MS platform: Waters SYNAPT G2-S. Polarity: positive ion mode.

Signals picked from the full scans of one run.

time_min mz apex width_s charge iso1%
14.59 325.211 2.0e2 2 - -
14.60 477.264 2.6e2 3 - -
14.63 331.214 3.3e2 4 - -
14.63 576.333 1.9e2 3 - -
14.63 634.319 2.5e2 3 1 64
14.64 189.059 2.4e2 3 - -
14.64 361.176 2.0e2 2 - -
14.64 331.718 2.0e2 2 - -
14.66 690.155 2.0e2 5 - -
14.67 345.281 4.2e2 4 - -
14.68 448.260 3.1e2 4 - -
14.68 447.271 2.0e2 1 - -
14.68 194.115 2.2e2 2 - -
14.69 710.132 3.4e2 4 1 38
14.69 111.092 4.3e2 1 - -
14.69 136.062 3.3e2 1 - -
14.69 279.094 2.0e2 1 - -
14.69 129.102 1.9e2 2 - -
14.69 158.995 2.9e2 1 - -
14.69 205.161 4.4e2 5 - -
14.70 140.001 4.3e2 1 - -
14.70 158.011 3.4e2 1 - -
14.71 365.208 2.2e2 1 - -
14.71 463.247 2.2e2 1 - -
14.71 274.180 2.1e2 2 - -
14.71 301.676 1.9e2 2 - -
14.71 171.112 2.9e2 3 - -
14.72 170.127 2.9e2 1 - -
14.72 150.113 2.6e2 2 - -
14.73 690.160 2.6e2 3 - -
14.73 59.061 1.9e2 5 - -
14.73 514.291 2.3e2 2 - -
14.73 308.709 2.3e2 2 - -
14.74 170.129 2.2e2 3 - -
14.74 634.316 2.7e2 4 - -
14.74 711.143 2.2e2 1 - -
14.74 503.277 2.0e2 1 - -
14.75 125.107 2.2e2 2 - -
14.75 492.283 2.4e2 1 - -
14.76 477.260 2.1e2 5 - -
14.76 359.162 2.2e2 2 - -
14.77 158.014 3.3e2 1 - -
14.78 238.643 3.3e2 1 - -
14.78 748.085 1.9e2 3 1 49
14.80 331.213 4.4e2 3 - -
14.80 274.181 2.5e2 4 - -
14.80 194.117 2.1e2 2 - -
14.80 634.317 4.1e2 1 - -
14.80 447.245 3.5e2 1 - -
14.81 194.117 2.1e2 2 - -
14.81 291.139 3.9e2 3 - -
14.81 308.706 2.0e2 4 - -
14.81 129.103 2.4e2 2 - -
14.82 463.245 2.5e2 1 - -
14.82 448.258 2.2e2 2 - -
14.82 244.643 3.1e2 1 - -
14.82 711.140 2.1e2 2 - -
14.83 205.663 2.5e2 2 - -
14.83 477.263 3.1e2 2 - -
14.83 345.285 2.5e2 1 - -
14.84 726.104 3.1e2 1 - -
14.84 171.114 2.5e2 4 - -
14.84 147.010 4.0e2 5 - -
14.84 170.128 2.8e2 4 - -
14.85 150.113 2.1e2 3 - -
14.86 111.092 2.6e2 3 - -
14.86 333.148 2.0e2 3 - -
14.88 158.997 3.2e2 3 - -
14.89 331.214 3.8e2 4 - -
14.89 217.105 2.4e2 1 - -
14.89 448.254 4.3e2 3 - -
14.90 690.159 3.3e2 1 - -
14.91 726.097 2.6e2 2 - -
14.91 448.248 2.0e2 2 - -
14.91 136.062 2.2e2 1 - -
14.91 175.626 4.4e2 3 - -
14.92 690.151 4.3e2 2 - -
14.92 194.117 2.4e2 2 - -
14.92 492.274 2.2e2 2 - -
14.92 331.714 1.9e2 2 - -
14.93 477.262 4.1e2 2 - -
14.93 279.093 2.1e2 13 - -
14.93 274.680 2.0e2 2 - -
14.93 463.242 2.0e2 1 - -
14.93 421.236 2.8e2 5 - -
14.93 726.103 2.2e2 2 - -
14.93 690.157 3.4e2 2 - -
14.93 149.024 2.0e2 2 - -
14.94 274.178 3.3e2 3 - -
14.95 448.255 3.8e2 3 - -
14.95 171.150 3.1e2 1 - -
14.96 492.281 3.1e2 4 - -
14.96 171.113 2.8e2 6 - -
14.97 158.013 3.2e2 2 - -
14.97 244.641 2.3e2 2 - -
14.97 361.177 2.0e2 1 - -
14.98 308.707 2.5e2 1 - -
14.98 365.209 2.4e2 3 - -
14.98 690.160 3.9e2 1 - -
14.98 136.062 2.4e2 1 - -
14.99 292.137 1.9e2 1 - -
14.99 711.140 1.9e2 3 - -
15.00 726.102 2.8e2 2 - -
15.00 274.180 3.0e2 3 - -
15.00 331.209 2.3e2 3 - -
15.00 279.092 2.0e2 2 - -
15.00 125.107 2.3e2 1 - -
15.01 325.212 2.2e2 2 - -
15.02 104.072 2.8e2 1 - -
15.02 342.721 2.4e2 2 - -
15.02 690.165 2.6e2 2 - -
15.02 194.116 2.2e2 2 - -
15.03 140.002 4.3e2 4 - -
15.03 279.093 2.3e2 1 - -
15.04 634.314 2.3e2 9 - -
15.04 492.283 2.8e2 2 - -
15.04 298.108 2.3e2 3 - -
15.04 421.236 2.2e2 6 - -
15.05 170.128 2.6e2 8 - -
15.05 477.262 2.6e2 1 - -
15.06 158.012 2.8e2 2 - -
15.06 348.068 1.9e2 1 - -
15.06 732.114 3.0e2 4 - -
15.07 711.136 2.1e2 8 - -
15.07 331.714 2.1e2 2 - -
15.07 205.166 2.6e2 4 - -
15.07 463.246 2.1e2 3 - -
15.07 748.082 2.0e2 3 - -
15.08 447.268 3.0e2 3 - -
15.10 104.071 2.0e2 4 - -
15.11 176.127 2.7e2 1 - -
15.12 331.214 4.0e2 3 2 50
15.12 296.091 2.2e2 2 - -
15.13 171.149 4.0e2 1 - -
15.14 274.179 2.7e2 4 - -
15.14 345.281 3.4e2 5 - -
15.16 171.113 4.3e2 1 - -
15.16 298.106 3.2e2 2 - -
15.17 244.642 2.8e2 1 - -
15.17 726.108 2.3e2 1 - -
15.17 194.116 2.8e2 1 - -
15.17 448.256 2.6e2 2 - -
15.17 690.156 4.2e2 1 - -
15.17 345.284 2.9e2 2 - -
15.17 634.315 2.3e2 4 - -
15.18 732.123 2.4e2 1 - -
15.18 447.269 2.9e2 2 - -
15.18 711.137 2.0e2 2 - -
15.19 147.011 4.3e2 2 - -
15.19 274.181 3.2e2 1 - -
15.19 308.709 2.9e2 2 - -
15.19 189.057 2.1e2 1 - -
15.20 726.096 3.5e2 2 - -
15.20 492.277 2.8e2 1 - -
15.20 444.250 2.3e2 2 - -
15.21 690.150 4.2e2 2 - -
15.21 170.129 4.2e2 2 - -
15.22 345.281 3.4e2 1 - -
15.22 150.112 2.3e2 3 - -
15.23 463.244 2.0e2 1 - -
15.23 244.644 2.6e2 2 - -
15.24 690.156 3.9e2 1 - -
15.24 268.105 2.0e2 1 - -
15.25 268.180 1.9e2 2 - -
15.26 331.713 2.0e2 3 - -
15.26 348.070 2.0e2 1 - -
15.26 104.071 3.0e2 1 - -
15.27 748.082 2.1e2 5 - -
15.27 711.135 2.0e2 2 - -
15.29 492.279 2.5e2 7 - -
15.29 690.153 3.7e2 2 - -
15.29 308.708 2.2e2 5 - -
15.32 448.251 2.9e2 3 - -
15.32 274.178 2.9e2 2 - -
15.33 447.269 2.0e2 2 - -
15.33 477.262 3.1e2 3 - -
15.34 175.625 4.2e2 2 - -
15.34 365.206 1.9e2 2 - -
15.35 432.204 2.2e2 2 - -
15.36 331.213 4.2e2 2 - -
15.36 732.116 2.4e2 2 - -
15.36 158.013 2.3e2 2 - -
15.36 136.062 2.2e2 2 - -
15.36 333.146 2.2e2 2 - -
15.36 388.179 1.9e2 2 - -
15.36 171.113 3.4e2 2 - -
15.36 244.641 2.8e2 1 - -
15.36 189.058 2.4e2 2 - -
15.37 345.277 2.5e2 1 - -
15.37 194.118 2.8e2 1 - -
15.37 492.280 2.4e2 2 - -
15.38 171.148 3.4e2 1 - -
15.38 558.321 2.8e2 1 - -
15.39 448.255 3.0e2 3 - -
15.39 492.275 2.8e2 1 - -
15.39 158.011 2.1e2 2 - -
15.40 421.234 3.2e2 5 - -
15.40 104.073 2.4e2 1 - -
15.40 69.034 2.2e2 2 - -
15.40 634.317 2.1e2 3 - -
